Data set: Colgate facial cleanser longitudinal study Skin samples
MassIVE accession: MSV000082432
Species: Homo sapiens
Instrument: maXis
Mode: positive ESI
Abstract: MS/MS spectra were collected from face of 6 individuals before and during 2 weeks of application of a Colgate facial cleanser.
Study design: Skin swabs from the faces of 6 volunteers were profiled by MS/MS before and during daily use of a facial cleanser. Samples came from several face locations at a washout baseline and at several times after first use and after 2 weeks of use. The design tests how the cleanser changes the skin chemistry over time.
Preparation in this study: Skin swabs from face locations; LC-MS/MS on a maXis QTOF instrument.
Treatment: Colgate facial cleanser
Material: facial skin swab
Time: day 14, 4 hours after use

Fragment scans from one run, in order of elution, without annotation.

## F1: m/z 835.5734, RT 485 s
mass	rel. int.
835.5740	100.0
311.2904	2.3
833.5447	2.0
832.6240	1.6
747.5107	1.5
517.3886	1.3
377.2711	1.3
551.3088	1.3
419.3080	1.3
295.1538	1.2
544.2571	1.1
166.0293	1.1
808.0076	1.0
271.2060	1.0
312.2842	1.0
239.1293	1.0
553.3375	1.0
279.1273	0.9
230.1367	0.9
386.1232	0.9
438.1859	0.9
299.0552	0.8
406.2008	0.8
815.5835	0.8
435.2197	0.8
489.2353	0.8
332.1922	0.8
393.1874	0.8

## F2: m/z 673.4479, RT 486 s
mass	rel. int.
673.4561	100.0
533.3326	21.6
343.1875	21.1
555.4282	21.1
125.1327	20.8
339.1115	20.3
615.4429	18.5
532.4800	17.2
671.6415	17.2
261.1744	16.1
583.3868	15.1
671.4911	12.8
472.1207	12.2
367.2639	12.0
469.2957	12.0
227.1342	11.5
496.4009	11.5
531.3745	11.5
457.3441	11.2
349.1537	10.9
670.4531	10.9
445.3287	10.4
595.4145	9.9
373.2587	9.4
411.3491	9.4
287.1588	8.6
555.3897	8.3
671.5247	8.3

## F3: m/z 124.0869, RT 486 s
mass	rel. int.
124.0867	100.0
123.9645	20.6
123.0905	2.1
124.0341	2.0
124.1620	0.7

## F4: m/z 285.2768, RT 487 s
mass	rel. int.
243.2267	100.0
266.1458	74.0
255.8688	50.0
225.8415	34.0

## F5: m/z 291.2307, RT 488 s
mass	rel. int.
291.2287	100.0
275.1244	10.8

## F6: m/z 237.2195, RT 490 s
mass	rel. int.
135.1191	100.0
179.1001	41.5
146.0201	37.2
154.9315	36.6
109.1115	33.5
123.1156	29.9
110.0060	12.8

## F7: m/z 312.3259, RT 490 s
mass	rel. int.
312.3224	100.0
271.2757	10.4
270.2773	9.8
269.2433	6.9
215.1743	6.3
310.3385	5.9
99.0482	5.2
237.1054	4.6
258.8762	4.1
220.2124	3.9
310.2155	3.7
265.2247	3.6
253.1490	3.3
97.1001	3.2
193.0816	3.0

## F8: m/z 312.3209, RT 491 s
mass	rel. int.
312.3219	100.0
270.2706	23.5
237.1449	12.8
286.1692	11.1
207.1373	10.9
268.2588	9.2
310.3071	9.2
211.1692	6.5

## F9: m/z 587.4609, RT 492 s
mass	rel. int.
587.4587	100.0
333.2349	5.3
569.4091	4.8
271.1737	4.3
97.0820	3.7
115.0719	3.5
311.2525	3.1
337.1158	3.0
120.0963	3.0
299.1957	3.0
324.2469	2.9
585.3748	2.9
134.1155	2.8
87.0416	2.6
311.1557	2.6
129.0890	2.6
273.1870	2.5
279.1467	2.5
386.2077	2.3
296.2225	2.2
299.2555	2.2
507.4170	2.2
285.2021	2.0
267.2657	2.0
249.1026	1.9
96.0379	1.8
233.1716	1.6
453.2884	1.6

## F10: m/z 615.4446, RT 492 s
mass	rel. int.
615.4380	100.0
613.4843	14.4
329.2321	9.0
142.1339	6.3
89.0615	5.9
225.0663	5.0
372.0978	4.8
453.3579	4.7
441.2687	4.4
109.1017	4.4
427.2245	4.3
313.2697	4.1
325.1261	3.8
361.2336	3.6
485.3230	3.6
361.0135	3.5
239.1429	3.4
203.1160	3.4
240.0933	3.4
268.9872	3.3
609.9063	3.3
375.2372	3.1
301.0546	3.1
369.1836	3.1
527.3426	3.1
277.0875	3.0
242.2155	2.9
496.2654	2.9

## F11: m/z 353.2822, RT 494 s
mass	rel. int.
331.2986	100.0
102.0449	26.4
113.0786	24.9
123.0418	21.5
97.0469	20.8
165.1579	19.3
335.1481	18.9
327.2833	15.1
236.1329	13.2
273.2546	13.2
313.2812	12.1
341.3108	8.7
332.3030	8.3
97.0975	7.6
251.2764	5.7

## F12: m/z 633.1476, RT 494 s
mass	rel. int.
633.1479	100.0
268.0045	17.6
466.2638	16.4
380.3090	16.2
302.0625	15.8
631.3890	15.6
287.0123	14.5
631.4728	14.5
119.0879	14.3
283.1163	14.3
241.2103	11.5
475.3679	11.5
307.1498	11.1
118.0906	10.9
225.0486	10.7
447.1269	10.7
267.0868	10.5
374.0935	10.2
415.2834	10.2
373.0980	10.0
624.3230	9.6
357.0605	9.4
359.1963	9.2
371.1005	9.0
302.1966	8.8
261.2379	8.6
284.9984	8.0
355.0624	7.2

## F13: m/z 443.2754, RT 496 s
mass	rel. int.
443.2700	100.0
429.0823	21.4
95.0823	17.4
440.3344	16.4
407.3586	14.7
441.3614	14.3
229.1999	13.7
345.3150	12.7
427.3338	11.8
350.2143	11.4
423.3572	11.4
153.1260	11.0
317.2497	10.8
215.1640	10.6
187.1528	10.4
113.0589	10.2
217.1998	10.2
193.1598	9.6
160.0580	9.5
315.0763	9.5
147.1232	8.7
243.1285	8.1
209.1529	7.7
427.3751	7.5
211.0426	6.8
441.2758	4.6
359.0237	3.5

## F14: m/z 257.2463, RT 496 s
mass	rel. int.
229.2174	100.0
111.0824	26.2
109.0970	22.3
104.0774	20.4
255.2386	19.5
209.1961	18.9
239.1165	16.2
248.2183	15.5
247.2294	6.1
233.2224	4.3

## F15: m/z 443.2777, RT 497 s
mass	rel. int.
443.2811	100.0
135.1149	12.5
109.1028	10.2
336.2649	9.6
265.1773	8.7
215.1834	7.7
363.3067	7.6
269.1372	7.1
386.2402	7.1
407.3824	7.0
96.0919	6.7
253.1113	6.7
341.2026	6.7
389.1712	6.3
177.1664	6.2
391.2416	5.8
395.3636	5.8
441.3358	5.7
441.3695	5.6
430.0915	5.4
425.3702	5.2
312.1761	5.1
115.0749	4.6
399.2483	4.2
441.3000	3.5
262.2527	1.5

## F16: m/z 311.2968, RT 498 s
mass	rel. int.
275.2744	100.0
135.1222	95.6
170.2048	86.6
139.1132	77.7
294.2867	75.9
97.0664	72.3
167.1491	60.7
275.1937	60.7
210.1996	58.0
187.0930	47.3
139.0748	45.5
213.2251	45.5
223.2084	45.5
127.1496	44.6
293.2931	42.9
227.2010	42.0
305.9133	40.2
219.2069	39.3
287.8576	36.6
295.1918	31.2

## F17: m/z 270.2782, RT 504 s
mass	rel. int.
270.2748	100.0
121.1047	23.0
179.1785	15.0
107.0816	14.7
189.9750	13.7
243.2311	10.7
81.0673	8.8
268.1652	8.3
157.0875	3.8

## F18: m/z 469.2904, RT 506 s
mass	rel. int.
469.2869	100.0
123.1177	12.8
223.1087	10.7
189.0840	10.1
209.1540	9.7
237.1068	8.7
331.3513	8.3
169.0891	8.0
408.9711	7.4
305.1266	7.1
95.0846	7.0
307.2523	7.0
383.2091	6.7
467.2671	6.0
342.2652	5.6
217.0848	4.4
413.2744	3.3
227.1566	2.0

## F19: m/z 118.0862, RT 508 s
mass	rel. int.
118.0874	100.0
117.9590	12.0
118.3704	3.1

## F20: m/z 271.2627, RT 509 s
mass	rel. int.
195.1465	100.0
95.0880	97.8
101.0587	80.5
171.1368	78.2
254.0855	59.8
235.2119	57.5
207.0979	48.3
243.2321	48.3
160.1169	41.4
109.0954	29.9
137.1212	18.4
255.1623	12.6

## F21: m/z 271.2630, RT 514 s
mass	rel. int.
243.2305	100.0
149.1367	31.9
207.0974	26.7
261.2504	20.9
269.1303	20.5
179.1778	16.8
229.2030	15.0
191.0815	10.6
190.9619	8.4
173.0561	6.6

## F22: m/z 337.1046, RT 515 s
mass	rel. int.
126.1074	100.0
335.1878	83.2
303.3046	80.2
82.9459	77.2
97.0986	71.3
114.0877	64.4
298.3090	51.5
335.2086	51.5
227.2225	50.5
255.1061	33.7
213.2460	32.7
123.1135	27.7
240.2244	26.7
221.1530	17.8

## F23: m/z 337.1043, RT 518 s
mass	rel. int.
337.1075	100.0
321.3171	24.0
303.3010	14.0
193.1965	12.0
95.0922	10.8
97.1017	9.7
223.0956	9.1
335.1883	8.4
221.1841	8.2
313.1411	7.4
191.1765	6.7
235.2392	6.3
111.1188	6.1
131.0826	6.0
179.1361	5.9
135.1081	5.4
238.1064	5.0
322.3177	3.7

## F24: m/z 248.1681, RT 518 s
mass	rel. int.
124.0860	100.0
165.1140	28.1
165.0906	19.3
125.0851	15.6
189.0053	12.2
230.1398	5.1

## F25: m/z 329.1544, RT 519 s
mass	rel. int.
329.1580	100.0
283.1479	24.3
327.1025	18.5
327.3421	17.9
310.2777	16.3
108.0886	16.0
255.1228	15.0
313.1819	14.7
327.2311	14.4
327.1771	13.7
327.2888	13.4
327.1357	10.9
239.0193	8.9
286.3167	3.8

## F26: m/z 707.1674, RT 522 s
mass	rel. int.
707.1677	100.0
373.1030	25.1
372.0992	14.2
357.0742	13.9
359.0362	12.8
371.1025	11.4
579.9791	11.2
315.0912	11.0
223.0595	10.7
215.1469	9.9
374.1000	9.9
227.0435	9.5
243.9505	8.9
396.4263	8.7
704.5196	8.7
437.1861	8.1
669.5796	8.1
356.0713	8.0
358.0642	7.6
522.1459	7.6
239.0892	7.5
87.0435	7.3
145.0823	7.3
209.0301	7.3
446.1281	7.3
225.0708	7.1
542.3852	7.1
179.1021	7.0

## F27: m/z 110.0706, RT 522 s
mass	rel. int.
110.0709	100.0
109.0837	4.9

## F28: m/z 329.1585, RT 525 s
mass	rel. int.
329.1552	100.0
313.1818	13.7
327.2782	13.7
205.1255	11.9
181.1554	10.8
327.2409	10.6
137.0615	9.5
257.0063	9.5
282.2893	7.1
83.9306	5.3

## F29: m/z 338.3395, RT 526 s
mass	rel. int.
170.1625	100.0
99.1021	70.0
97.1060	68.2
180.9990	67.3
139.1485	62.7
304.3050	51.8
206.2059	50.0
278.1791	47.3
321.3372	45.4
298.3113	37.3
199.1485	36.4
203.1726	14.5

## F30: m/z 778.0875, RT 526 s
mass	rel. int.
693.9871	100.0
736.0316	51.4
778.0844	42.6
117.0917	40.6
695.0063	28.7
175.1312	26.7
561.9665	26.3
737.0312	25.9
317.9382	25.5
561.9924	16.9
775.5196	14.7
101.0958	14.1
292.2140	14.1
513.2371	14.1
390.2531	13.7
490.4185	13.7
302.2090	13.5
255.2258	13.1
243.9409	12.7
541.9637	12.7
167.1362	12.4
99.0760	12.0
372.1067	11.8
172.1239	11.6
503.3253	10.8
606.4982	10.8
225.9306	10.6
307.1472	10.6

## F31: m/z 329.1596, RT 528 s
mass	rel. int.
207.1274	100.0
327.2512	99.3
255.1190	58.7
156.0950	39.9
147.0599	38.4
270.2861	36.1
327.3308	35.3
327.3778	30.1
299.1131	27.1
271.0314	15.8
169.0870	10.5

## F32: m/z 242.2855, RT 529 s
mass	rel. int.
182.9665	100.0
206.2021	93.1

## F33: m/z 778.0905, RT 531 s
mass	rel. int.
694.0000	100.0
778.0851	36.9
736.0412	33.7
694.9963	27.6
449.9671	19.2
371.2411	17.7
561.9794	15.2
245.0080	14.9
208.9193	12.5
429.9445	12.4
317.9404	12.0
389.9450	12.0
723.4675	12.0
377.1937	11.7
713.9734	11.7
197.0780	11.5
357.9481	11.5
717.3016	11.3
610.3510	10.8
355.9623	10.6
389.1271	10.4
339.9376	10.2
561.4094	9.9
323.1221	9.5
736.3182	9.5
181.0836	9.3
175.1338	9.1
257.9545	9.1

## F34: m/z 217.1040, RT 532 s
mass	rel. int.
135.9210	100.0

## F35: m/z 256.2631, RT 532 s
mass	rel. int.
256.2600	100.0
199.1001	14.3
113.1340	11.7
195.1742	4.6

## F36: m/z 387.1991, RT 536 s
mass	rel. int.
387.1941	100.0
331.1829	19.2
137.0607	14.3
157.0844	14.1
197.0699	14.1
223.0896	13.4
299.0565	12.9
385.2477	12.6
273.2593	12.4
243.1687	12.1
279.0677	12.1
369.3596	11.7
318.7937	9.9
208.2219	9.7
326.1920	8.0
341.1799	7.0
195.1343	6.8

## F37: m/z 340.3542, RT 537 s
mass	rel. int.
340.3526	100.0
338.3492	18.8
170.1505	8.9
282.2626	8.2
164.1504	7.7
271.2599	7.5
303.2982	7.3
164.1167	7.2
171.1680	7.0
240.2343	7.0
123.0503	6.9
281.1693	6.7
338.1103	6.0
299.1646	4.8
137.0509	4.4
338.2409	2.1
167.1578	1.8

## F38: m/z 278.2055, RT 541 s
mass	rel. int.
166.0812	100.0
175.1163	88.2
137.1303	75.3
201.0865	68.2
195.1360	56.5
191.0782	42.4
117.0741	30.6
193.0954	15.3

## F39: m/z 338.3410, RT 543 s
mass	rel. int.
221.1129	100.0
109.0997	68.8
184.1667	61.5
121.1001	47.7
209.1853	43.1
297.1210	40.4
107.0897	38.5
174.1351	34.9
321.3216	33.0
205.0819	28.4
322.3022	14.7
102.0507	12.8

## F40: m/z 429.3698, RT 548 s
mass	rel. int.
429.3671	100.0
427.3111	55.3
165.0884	51.1
177.0901	25.2
283.1499	24.8
177.1301	22.6
333.0774	18.0
163.1084	17.3
99.0556	16.9
166.0956	15.0
359.0141	10.9
225.0497	6.8

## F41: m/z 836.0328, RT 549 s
mass	rel. int.
836.0287	100.0
115.0770	76.5
807.9946	68.9
117.0897	61.4
233.1771	49.6
175.1446	34.8
145.0803	30.7
159.1382	30.7
171.0917	29.5
203.1228	29.5
301.2000	28.0
157.1257	26.1
173.1201	26.1
277.9671	25.4
101.0966	25.0
234.1708	25.0
447.2920	25.0
148.0448	23.9
389.2677	22.4
176.1319	22.0
177.1499	22.0
199.1774	21.2
449.2321	20.5
466.3433	20.5
442.0025	19.3
591.4820	19.3
293.0817	18.6
342.9441	18.2

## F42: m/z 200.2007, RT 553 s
mass	rel. int.
200.2027	100.0
163.0816	12.5
123.0732	6.5

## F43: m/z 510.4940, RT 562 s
mass	rel. int.
264.2712	100.0
493.4799	69.5
492.4755	61.1
265.2711	47.5
236.2150	35.9
252.2621	24.5
474.4545	19.2
93.0690	16.8
250.2565	16.6
227.1948	16.4
282.2792	15.8
510.4967	14.2
223.2080	13.0
89.0620	12.2
171.1383	12.0
253.2604	12.0
411.4101	11.8
211.2098	11.4
188.1190	11.2
193.1937	11.2
175.1478	10.6
254.2426	10.6
283.2285	10.0
490.4575	10.0
220.2207	9.8
237.2209	9.6
476.4851	9.6
270.2430	9.4

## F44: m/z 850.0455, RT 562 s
mass	rel. int.
807.9996	100.0
850.0472	44.2
809.0071	18.8
675.9854	12.0
563.9693	9.5
543.9633	5.3
175.1286	4.6
117.0919	4.4
233.1732	3.5
583.9717	3.5
291.2166	3.3
407.2938	3.2
544.9576	2.8
299.9254	2.7
695.9821	2.3
87.0413	2.3
228.9082	2.3
451.9601	2.1
676.9675	2.1
523.9514	2.1
231.1514	2.0
359.9486	1.9
564.9639	1.8
677.0197	1.8
482.9824	1.7
655.9724	1.7
348.9904	1.6
411.9471	1.6

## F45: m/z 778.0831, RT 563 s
mass	rel. int.
693.9924	100.0
778.0883	46.0
736.0420	29.8
737.0393	13.0
561.9838	12.3
245.9471	8.7
297.9325	8.7
449.9605	8.6
157.1274	8.3
247.0074	7.3
295.2632	7.2
308.9154	7.2
317.9264	6.9
227.1951	6.7
409.9419	6.7
336.1181	6.6
694.9829	6.6
226.9101	6.4
234.1816	6.3
255.1618	6.3
255.2277	6.3
541.9581	6.1
339.9292	5.9
466.3551	5.9
298.9291	5.8
283.2546	5.7
257.9448	5.6
235.9795	5.5

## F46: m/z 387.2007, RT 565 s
mass	rel. int.
387.1966	100.0
385.2646	37.2
385.1802	24.2
125.0831	23.9
94.0723	16.8
167.1051	15.2
338.3299	14.4
316.1567	13.3
195.1053	12.8
246.1995	12.5
341.1987	11.4
340.3434	10.6
251.9995	9.2
213.1594	8.7

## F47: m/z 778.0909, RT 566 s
mass	rel. int.
693.9921	100.0
778.0861	40.5
736.0383	22.1
561.9599	16.9
449.9628	10.1
347.9915	9.8
297.9285	8.8
695.0082	8.5
357.9542	8.2
433.9671	8.2
203.1370	7.8
317.9558	7.4
409.9457	6.9
319.1772	6.5
265.9449	6.5
323.1284	5.5
388.0122	5.5
388.9937	5.5
290.1267	5.4
245.9560	5.2
257.1390	5.2
342.0342	5.0
541.9767	5.0
526.3925	4.9
542.9727	4.9
256.9637	4.7
419.9953	4.7
450.9463	4.7

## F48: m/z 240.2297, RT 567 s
mass	rel. int.
240.2337	100.0
239.1329	11.9
240.1609	10.8
240.2007	9.0

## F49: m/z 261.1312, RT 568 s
mass	rel. int.
261.1291	100.0
202.1118	21.6
121.1010	13.0

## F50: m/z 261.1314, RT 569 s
mass	rel. int.
261.1283	100.0
215.8882	14.5

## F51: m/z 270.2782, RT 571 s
mass	rel. int.
251.2340	100.0
206.9431	84.7
251.1268	84.7
255.0808	83.1
214.1495	67.8
